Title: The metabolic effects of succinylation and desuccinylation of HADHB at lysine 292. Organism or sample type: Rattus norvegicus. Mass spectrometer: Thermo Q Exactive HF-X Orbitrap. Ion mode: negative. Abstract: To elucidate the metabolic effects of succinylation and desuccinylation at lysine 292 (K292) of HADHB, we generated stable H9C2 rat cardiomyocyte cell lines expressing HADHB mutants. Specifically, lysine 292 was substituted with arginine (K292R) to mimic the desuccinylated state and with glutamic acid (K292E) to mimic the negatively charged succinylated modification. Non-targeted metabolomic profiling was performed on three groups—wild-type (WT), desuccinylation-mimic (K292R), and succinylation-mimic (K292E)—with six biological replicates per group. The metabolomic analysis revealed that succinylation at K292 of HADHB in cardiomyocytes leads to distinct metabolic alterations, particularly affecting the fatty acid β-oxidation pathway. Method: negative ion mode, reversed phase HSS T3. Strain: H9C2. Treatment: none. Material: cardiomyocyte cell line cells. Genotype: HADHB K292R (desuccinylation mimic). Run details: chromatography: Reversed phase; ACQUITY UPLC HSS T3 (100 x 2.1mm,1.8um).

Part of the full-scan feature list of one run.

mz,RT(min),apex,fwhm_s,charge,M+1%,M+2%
172.1054,6.06,1.2e6,13,-,-,-
171.0271,6.06,8.7e5,17,-,-,-
239.0753,6.07,2.8e6,25,-,-,-
195.8100,6.07,2.1e6,65,-,-,-
156.9899,6.07,1.8e6,22,-,-,-
291.1238,6.07,1.1e6,4,-,-,-
164.0709,6.07,1.1e6,36,-,-,-
166.0502,6.07,1.0e6,4,-,-,-
122.0237,6.07,7.8e5,8,-,-,-
377.0121,6.08,3.9e6,9,1,30,-
116.9714,6.08,1.7e6,14,-,-,-
103.0389,6.08,1.1e6,29,-,-,-
129.0376,6.08,9.0e5,10,-,-,-
353.1005,6.08,5.9e5,5,-,-,-
194.1181,6.09,2.2e6,5,-,-,-
283.1107,6.09,2.1e6,12,-,-,-
570.2847,6.09,1.2e6,17,-,-,-
320.0727,6.09,1.1e6,7,-,-,-
88.0030,6.09,1.1e6,25,-,-,-
738.5364,6.09,1.0e6,14,-,-,-
155.0703,6.09,9.5e5,10,-,-,-
185.0812,6.09,9.0e5,31,-,-,-
145.0861,6.09,6.2e5,16,-,-,-
141.0544,6.09,5.9e5,8,-,-,-
505.2060,6.11,2.5e6,5,-,-,-
481.1637,6.11,2.0e6,5,-,-,-
583.3789,6.11,1.9e6,26,-,-,-
269.1207,6.11,1.7e6,5,-,-,-
211.0353,6.11,1.1e6,8,-,-,-
558.3338,6.11,8.4e5,3,-,-,-
132.9453,6.11,8.0e5,15,-,-,-
193.0857,6.12,1.3e6,8,-,-,-
739.5393,6.12,1.1e6,18,-,-,-
127.0751,6.12,8.1e5,15,-,-,-
447.1336,6.12,5.2e5,6,-,-,-
139.0392,6.12,5.0e5,9,-,-,-
180.0659,6.13,1.2e6,10,-,-,-
118.9684,6.13,8.8e5,8,-,-,-
173.1174,6.13,8.2e5,19,-,-,-
137.0345,6.13,7.6e5,18,-,-,-
158.0893,6.13,6.9e5,10,-,-,-
201.9566,6.13,6.8e5,15,-,-,-
91.0207,6.13,6.6e5,8,-,-,-
461.6816,6.13,6.2e5,11,-,-,-
435.2521,6.13,5.3e5,4,-,-,-
236.1047,6.14,4.6e6,4,1,22,-
221.1542,6.14,2.4e6,4,-,-,-
220.1468,6.14,1.5e6,4,-,-,-
227.1287,6.14,9.1e5,25,-,-,-
279.1240,6.14,8.7e5,4,-,-,-
329.1525,6.14,8.5e5,4,-,-,-
511.2952,6.14,6.5e5,14,-,-,-
150.0108,6.14,6.3e5,4,-,-,-
235.1338,6.14,6.2e5,17,-,-,-
113.0598,6.14,5.9e5,10,-,-,-
102.0266,6.14,5.6e5,9,-,-,-
144.0293,6.14,5.0e5,8,-,-,-
777.5622,6.14,4.9e5,7,-,-,-
242.1757,6.16,9.9e5,16,-,-,-
688.5457,6.16,9.7e5,6,-,-,-
159.0650,6.16,9.0e5,33,-,-,-
485.6821,6.16,5.9e5,13,-,-,-
234.9757,6.17,1.8e6,17,-,-,-
248.0799,6.17,1.7e6,30,-,-,-
225.0507,6.17,1.1e6,8,-,-,-
97.0285,6.17,4.8e5,8,-,-,-
465.1680,6.18,3.4e6,6,-,-,-
323.1490,6.18,1.4e6,4,-,-,-
342.2463,6.18,1.2e6,23,-,-,-
279.1592,6.18,1.1e6,19,-,-,-
467.1671,6.18,1.1e6,5,-,-,-
574.3118,6.18,9.2e5,7,-,-,-
94.9240,6.18,9.2e5,20,-,-,-
226.0252,6.18,8.1e5,9,-,-,-
207.1379,6.18,7.5e5,5,-,-,-
760.5746,6.18,5.1e5,8,-,-,-
281.1244,6.19,4.4e6,5,-,-,-
776.5753,6.19,1.7e6,8,-,-,-
177.0387,6.19,7.4e5,9,-,-,-
270.2073,6.19,6.2e5,8,-,-,-
832.6008,6.19,5.6e5,7,-,-,-
311.1868,6.19,5.4e5,8,-,-,-
191.1070,6.21,2.9e6,8,-,-,-
239.0473,6.21,1.1e6,12,-,-,-
351.1828,6.21,1.0e6,25,-,-,-
142.0501,6.21,9.7e5,31,-,-,-
473.2186,6.22,3.2e6,5,1,35,-
233.1035,6.22,1.9e6,5,-,-,-
307.1550,6.22,1.6e6,9,-,-,-
293.1238,6.22,1.3e6,5,-,-,-
131.0704,6.22,1.1e6,9,-,-,-
219.1388,6.22,1.1e6,5,-,-,-
117.0546,6.22,9.2e5,32,-,-,-
95.0240,6.22,6.3e5,15,-,-,-
144.0655,6.22,6.2e5,10,-,-,-
99.0440,6.22,6.1e5,24,-,-,-
325.1821,6.22,5.6e5,11,-,-,-
102.8288,6.22,5.1e5,8,-,-,-
285.1704,6.22,4.8e5,7,-,-,-
796.5474,6.22,4.2e5,8,-,-,-
395.2433,6.23,3.5e6,5,-,-,-
281.2487,6.23,2.7e6,346,-,-,-
794.5474,6.23,1.2e6,14,-,-,-
768.5289,6.23,9.6e5,8,-,-,-
269.1756,6.23,8.1e5,15,-,-,-
431.2177,6.23,7.9e5,4,-,-,-
315.1267,6.23,6.2e5,10,-,-,-
339.2180,6.24,9.8e5,8,-,-,-
527.2933,6.24,8.4e5,7,-,-,-
155.0338,6.24,5.3e5,6,-,-,-
558.3338,6.24,4.2e5,6,-,-,-
789.6099,6.26,3.2e6,21,-,-,-
737.5379,6.26,2.4e6,36,-,-,-
283.1912,6.26,1.8e6,8,-,-,-
621.3003,6.26,1.5e6,37,-,-,-
200.0109,6.26,1.2e6,11,-,-,-
787.5974,6.26,1.1e6,26,-,-,-
210.0761,6.26,1.0e6,6,-,-,-
291.1234,6.26,9.7e5,5,-,-,-
374.0444,6.26,5.7e5,9,-,-,-
699.5175,6.26,3.7e5,5,-,-,-
601.3222,6.27,1.1e6,9,-,-,-
497.2727,6.27,7.8e5,8,-,-,-
141.0091,6.27,5.9e5,19,-,-,-
604.3089,6.27,5.0e5,12,-,-,-
247.1701,6.28,3.0e6,5,-,-,-
736.5166,6.28,1.2e6,6,-,-,-
203.1429,6.28,9.7e5,4,-,-,-
87.8402,6.28,5.3e5,15,-,-,-
894.6151,6.28,5.0e5,6,-,-,-
366.2660,6.28,4.3e5,5,-,-,-
309.1703,6.29,4.3e6,7,1,14,-
394.3043,6.29,2.3e6,4,-,-,-
299.1854,6.29,1.8e6,10,-,-,-
373.0437,6.29,1.4e6,16,-,-,-
356.2635,6.29,1.2e6,34,-,-,-
209.1179,6.29,1.2e6,9,-,-,-
431.2850,6.29,9.4e5,4,-,-,-
112.9982,6.29,9.1e5,28,-,-,-
454.3257,6.29,8.8e5,5,-,-,-
151.0391,6.29,8.7e5,13,-,-,-
269.1393,6.29,8.5e5,3,-,-,-
313.2021,6.29,5.9e5,5,-,-,-
83.1698,6.29,5.5e5,8,-,-,-
291.1596,6.29,5.0e5,5,-,-,-
207.1023,6.29,4.2e5,7,-,-,-
213.1124,6.29,3.5e5,4,-,-,-
251.1642,6.31,3.8e6,14,1,19,-
343.2132,6.31,3.4e6,11,-,-,-
820.6084,6.31,1.6e6,7,-,-,-
775.5527,6.31,1.3e6,5,-,-,-
806.5846,6.31,8.0e5,8,-,-,-
389.2897,6.31,6.1e5,10,-,-,-
116.9371,6.31,4.2e5,6,-,-,-
243.1957,6.32,1.3e6,11,-,-,-
467.0642,6.32,9.8e5,11,-,-,-
427.2142,6.32,6.1e5,4,-,-,-
375.0238,6.33,9.9e5,11,-,-,-
789.5467,6.33,7.0e5,13,-,-,-
864.5711,6.33,6.7e5,6,-,-,-
465.1681,6.34,4.5e6,7,1,23,30
687.5464,6.34,2.8e6,31,-,-,-
429.1921,6.34,2.4e6,4,-,-,-
217.0865,6.34,2.1e6,4,-,-,-
496.2695,6.34,2.0e6,36,-,-,-
139.0392,6.34,1.9e6,6,-,-,-
219.1021,6.34,1.8e6,5,-,-,-
424.2472,6.34,1.6e6,11,-,-,-
481.3121,6.34,1.2e6,26,-,-,-
378.2413,6.34,1.1e6,11,-,-,-
850.5926,6.34,8.8e5,8,-,-,-
672.4910,6.34,8.5e5,8,-,-,-
858.5172,6.34,5.9e5,10,-,-,-
833.5171,6.34,5.6e5,6,-,-,-
180.9886,6.34,5.5e5,18,-,-,-
287.2231,6.34,5.3e5,3,-,-,-
817.5790,6.36,4.6e6,28,-,-,-
716.5250,6.36,2.4e6,30,1,49,-
169.1222,6.36,2.1e6,16,-,-,-
805.5775,6.36,2.0e6,28,-,-,-
885.5500,6.36,1.5e6,35,1,55,-
546.2816,6.36,1.5e6,37,-,-,-
344.2157,6.36,9.5e5,6,-,-,-
151.0613,6.36,9.4e5,28,-,-,-
301.0153,6.36,9.1e5,22,-,-,-
133.0497,6.36,6.4e5,15,-,-,-
227.1640,6.37,5.1e6,9,-,-,-
437.3418,6.37,4.0e6,6,1,26,-
452.2768,6.37,3.1e6,6,-,-,-
227.2007,6.37,1.7e6,19,-,-,-
601.3298,6.37,1.4e6,12,-,-,-
193.1230,6.37,1.4e6,10,-,-,-
744.5520,6.37,1.3e6,32,-,-,-
205.1232,6.37,1.2e6,7,-,-,-
152.0342,6.37,8.8e5,31,-,-,-
379.3155,6.37,7.6e5,26,-,-,-
249.1126,6.37,6.2e5,5,-,-,-
223.0151,6.37,6.2e5,7,-,-,-
220.1625,6.38,5.3e6,5,-,-,-
480.3102,6.38,4.0e6,36,-,-,-
766.5329,6.38,3.7e6,29,1,49,-
590.3400,6.38,2.0e6,3,-,-,-
764.5987,6.38,1.6e6,22,-,-,-
337.1650,6.38,1.6e6,6,-,-,-
802.5666,6.38,1.0e6,5,-,-,-
281.1959,6.38,9.5e5,5,-,-,-
688.4875,6.38,9.5e5,30,-,-,-
883.5306,6.38,8.7e5,24,-,-,-
492.3460,6.38,6.6e5,14,-,-,-
868.6113,6.39,3.8e6,24,1,53,-
742.5391,6.39,2.8e6,28,1,69,-
450.2963,6.39,8.5e5,25,-,-,-
700.5316,6.39,7.2e5,21,-,-,-
144.9907,6.39,6.4e5,19,-,-,-
720.4953,6.41,3.3e6,30,-,-,-
233.1170,6.41,3.0e6,7,-,-,-
271.1917,6.41,2.3e6,6,-,-,-
179.1074,6.41,2.2e6,6,-,-,-
453.0101,6.41,1.7e6,10,-,-,-
697.4664,6.41,1.7e6,6,-,-,-
725.5246,6.41,1.3e6,13,-,-,-
834.5256,6.41,1.2e6,26,-,-,-
337.1319,6.41,8.7e5,4,-,-,-
417.3216,6.41,8.5e5,23,-,-,-
771.5225,6.41,8.4e5,10,-,-,-
733.5523,6.41,7.0e5,20,-,-,-
166.0500,6.41,5.5e5,15,-,-,-
845.6099,6.42,3.4e6,28,-,-,-
359.0484,6.42,3.0e6,5,1,31,-
159.1349,6.42,2.7e6,5,-,-,-
820.6019,6.42,2.4e6,24,-,-,-
483.2735,6.42,2.1e6,51,-,-,-
843.5939,6.42,1.9e6,25,-,-,-
830.5933,6.42,1.8e6,25,-,-,-
773.5278,6.42,1.5e6,28,-,-,-
777.5622,6.42,1.3e6,7,-,-,-
826.5983,6.42,1.2e6,27,-,-,-
689.5554,6.42,1.2e6,23,-,-,-
862.7047,6.42,1.1e6,5,-,-,-
824.5738,6.42,9.8e5,6,-,-,-
217.1434,6.42,9.4e5,6,-,-,-
738.5364,6.42,9.3e5,3,-,-,-
669.3289,6.42,8.4e5,19,-,-,-
84.6202,6.42,7.6e5,28,-,-,-
550.3130,6.42,6.7e5,8,-,-,-
137.0345,6.42,6.2e5,11,-,-,-
147.0287,6.42,5.5e5,9,-,-,-
600.3255,6.43,3.9e6,22,-,-,-
475.2234,6.43,3.7e6,6,-,-,-
242.0815,6.43,3.4e6,5,-,-,-
311.1864,6.43,2.4e6,5,-,-,-
765.5404,6.43,2.0e6,29,-,-,-
866.5946,6.43,2.0e6,28,-,-,-
451.1702,6.43,1.7e6,6,-,-,-
353.2331,6.43,1.6e6,7,-,-,-
369.2033,6.43,1.4e6,13,-,-,-
447.0629,6.43,9.3e5,5,-,-,-
190.9477,6.43,8.3e5,28,-,-,-
267.1957,6.43,8.0e5,7,-,-,-
544.2654,6.43,6.7e5,4,-,-,-
145.0861,6.43,5.5e5,10,-,-,-
113.0596,6.43,4.6e5,9,-,-,-
714.5115,6.44,1.0e6,23,-,-,-
789.5348,6.44,9.4e5,13,-,-,-
85.0283,6.44,7.6e5,31,-,-,-
572.2929,6.44,7.6e5,27,-,-,-
127.0005,6.44,4.0e5,7,-,-,-
597.3055,6.46,5.2e6,35,1,31,-
766.5435,6.46,4.1e6,9,-,-,-
724.5280,6.46,3.5e6,30,-,-,-
293.1964,6.46,3.1e6,10,-,-,-
789.6180,6.46,2.4e6,12,-,-,-
778.5619,6.46,2.3e6,29,-,-,-
544.3070,6.46,1.9e6,7,-,-,-
215.1644,6.46,1.8e6,12,-,-,-
740.5228,6.46,1.5e6,22,-,-,-
688.5458,6.46,1.4e6,18,-,-,-
265.1303,6.46,9.6e5,7,-,-,-
435.0011,6.46,9.3e5,16,-,-,-
286.2098,6.46,9.1e5,4,-,-,-
261.1128,6.46,8.1e5,4,-,-,-
133.0498,6.46,7.3e5,8,-,-,-
763.5217,6.46,6.8e5,32,-,-,-
83.1698,6.46,5.8e5,10,-,-,-
146.0449,6.46,5.1e5,7,-,-,-
454.0113,6.46,4.8e5,6,-,-,-
84.6227,6.46,4.6e5,4,-,-,-
804.5728,6.47,3.8e6,31,-,-,-
842.5955,6.47,3.6e6,27,-,-,-
380.2789,6.47,2.4e6,7,-,-,-
161.0595,6.47,2.3e6,5,-,-,-
178.1233,6.47,1.9e6,4,-,-,-
146.0362,6.47,1.9e6,4,-,-,-
389.0758,6.47,1.7e6,9,-,-,-
102.0186,6.47,1.3e6,27,-,-,-
179.0342,6.47,9.2e5,19,-,-,-
149.0088,6.47,9.2e5,10,-,-,-
242.1750,6.47,8.6e5,5,-,-,-
312.2262,6.47,8.2e5,9,-,-,-
492.3467,6.47,8.1e5,9,-,-,-
390.0768,6.47,7.9e5,7,-,-,-
425.0524,6.47,7.6e5,4,-,-,-
114.0186,6.47,7.6e5,26,-,-,-
129.0908,6.47,7.2e5,7,-,-,-
761.4986,6.47,6.2e5,4,-,-,-
95.0240,6.47,4.3e5,7,-,-,-
84.0082,6.48,5.1e6,12,-,-,-
759.5626,6.48,1.8e6,25,-,-,-
775.5388,6.48,1.7e6,14,-,-,-
277.1446,6.48,1.3e6,11,-,-,-
167.0194,6.48,1.3e6,9,-,-,-
768.5404,6.48,1.1e6,17,-,-,-
253.1436,6.48,1.1e6,13,-,-,-
824.5865,6.48,9.9e5,9,-,-,-
672.5004,6.48,8.6e5,8,-,-,-
892.6077,6.48,7.3e5,22,1,58,-
221.1538,6.48,7.2e5,10,-,-,-
825.5787,6.48,7.1e5,5,-,-,-
193.1591,6.48,6.9e5,6,-,-,-
141.0091,6.48,6.6e5,6,-,-,-
310.2825,6.48,6.5e5,24,-,-,-
111.0075,6.48,6.1e5,12,-,-,-
90.9547,6.48,5.6e5,7,-,-,-
233.1041,6.48,5.4e5,4,-,-,-
450.2643,6.49,4.1e6,10,1,26,-
247.2181,6.49,2.0e6,7,-,-,-
788.5343,6.49,1.9e6,31,-,-,-
197.0959,6.49,1.5e6,4,-,-,-
142.0194,6.49,1.3e6,32,-,-,-
867.5946,6.49,1.2e6,24,-,-,-
251.1109,6.49,1.1e6,5,-,-,-
697.3577,6.49,9.3e5,12,-,-,-
294.1991,6.49,6.2e5,7,-,-,-
858.5172,6.49,6.2e5,8,-,-,-
764.5367,6.50,3.8e6,29,-,-,-
311.2228,6.50,3.5e6,15,-,-,-
840.5766,6.50,3.2e6,28,1,48,-
327.2183,6.50,2.5e6,7,-,-,-
293.1601,6.50,2.1e6,4,-,-,-
283.2493,6.50,2.1e6,13,-,-,-
267.1603,6.50,1.9e6,7,-,-,-
762.5148,6.50,1.7e6,19,-,-,-
253.1805,6.50,1.2e6,15,-,-,-
435.2504,6.50,1.0e6,25,-,-,-
831.5958,6.50,1.0e6,23,-,-,-
802.5666,6.50,9.4e5,2,-,-,-
779.5679,6.50,9.4e5,9,-,-,-
283.2266,6.50,9.2e5,9,-,-,-
695.3455,6.50,8.8e5,5,-,-,-
253.2172,6.50,7.4e5,29,-,-,-
870.6203,6.50,6.5e5,6,-,-,-
329.2326,6.50,6.0e5,4,-,-,-
197.0201,6.50,5.7e5,12,-,-,-
557.3084,6.50,5.5e5,4,-,-,-
278.1880,6.52,4.6e6,6,-,-,-
466.3287,6.52,4.0e6,18,1,29,-
776.5589,6.52,2.7e6,23,-,-,-
242.2127,6.52,1.6e6,4,-,-,-
235.1696,6.52,1.5e6,5,-,-,-
526.4818,6.52,1.0e6,4,-,-,-
743.5498,6.52,9.5e5,8,-,-,-
814.5618,6.52,9.0e5,23,-,-,-
852.6069,6.52,8.7e5,7,-,-,-
850.5926,6.52,7.1e5,5,-,-,-
478.2937,6.53,3.8e6,12,1,31,-
263.1646,6.53,2.6e6,6,-,-,-
413.1972,6.54,1.8e6,4,-,-,-
365.2663,6.54,1.4e6,13,-,-,-
181.1590,6.54,1.0e6,6,-,-,-
738.5149,6.54,9.7e5,9,-,-,-
208.0975,6.55,2.3e6,6,-,-,-
325.2010,6.55,2.0e6,7,-,-,-
700.5216,6.55,9.3e5,6,-,-,-
739.5393,6.55,7.2e5,10,-,-,-
231.1598,6.57,1.9e6,6,-,-,-
257.2114,6.57,1.1e6,7,-,-,-
256.1912,6.57,9.7e5,5,-,-,-
271.2282,6.57,8.6e5,5,-,-,-
249.1850,6.57,7.7e5,4,-,-,-
297.2790,6.57,7.1e5,8,-,-,-
279.2329,6.57,7.0e5,11,-,-,-
315.0569,6.57,6.7e5,4,-,-,-
158.0814,6.57,6.6e5,8,-,-,-
221.0667,6.57,6.5e5,5,-,-,-
283.1546,6.57,6.2e5,5,-,-,-
226.1530,6.57,5.0e5,7,-,-,-
285.2068,6.58,3.3e6,5,-,-,-
724.5184,6.58,3.0e6,7,1,50,-
433.2835,6.58,2.2e6,4,-,-,-
225.0507,6.58,1.5e6,5,-,-,-
219.1388,6.58,9.6e5,6,-,-,-
207.1378,6.58,9.6e5,4,-,-,-
738.5041,6.58,9.4e5,7,-,-,-
585.3048,6.58,8.9e5,10,-,-,-
103.0025,6.58,7.2e5,24,-,-,-
527.0269,6.58,5.0e5,7,-,-,-
241.1801,6.59,4.2e6,13,-,-,-
454.3232,6.59,3.6e6,5,-,-,-
78.9580,6.59,1.7e6,5,-,-,-
528.3116,6.59,1.7e6,4,-,-,-
